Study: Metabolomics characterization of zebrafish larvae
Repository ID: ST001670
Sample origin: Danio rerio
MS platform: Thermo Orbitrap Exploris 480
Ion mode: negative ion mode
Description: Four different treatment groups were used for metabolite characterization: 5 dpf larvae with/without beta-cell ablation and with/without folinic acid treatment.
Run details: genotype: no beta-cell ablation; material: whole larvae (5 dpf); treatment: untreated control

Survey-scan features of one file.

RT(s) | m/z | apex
322 | 261.128 | 1.0e5
322 | 748.568 | 8.6e4
322 | 234.051 | 6.9e4
322 | 363.075 | 5.6e4
323 | 290.063 | 1.1e5
324 | 103.015 | 1.2e5
325 | 305.070 | 1.1e5
325 | 234.079 | 9.1e4
325 | 270.040 | 6.7e4
325 | 215.073 | 6.4e4
325 | 362.108 | 6.0e4
326 | 73.030 | 3.0e5
326 | 394.100 | 7.6e4
327 | 89.007 | 1.9e5
328 | 744.566 | 2.9e5
328 | 825.547 | 2.6e5
328 | 112.999 | 5.8e4
330 | 420.099 | 5.4e4
330 | 88.004 | 3.6e5
330 | 297.059 | 8.4e4
332 | 243.062 | 6.1e5
332 | 254.087 | 5.4e5
332 | 235.060 | 2.3e5
332 | 190.052 | 1.8e5
332 | 274.053 | 1.7e5
332 | 529.155 | 1.5e5
332 | 201.058 | 1.4e5
332 | 289.038 | 1.4e5
332 | 186.046 | 1.4e5
332 | 422.114 | 1.0e5
332 | 826.551 | 9.7e4
332 | 410.095 | 9.2e4
332 | 191.045 | 9.0e4
332 | 313.239 | 7.0e4
332 | 289.068 | 5.7e4
332 | 194.068 | 5.7e4
332 | 328.045 | 5.6e4
333 | 272.056 | 4.6e5
333 | 299.075 | 1.4e5
333 | 294.038 | 1.2e5
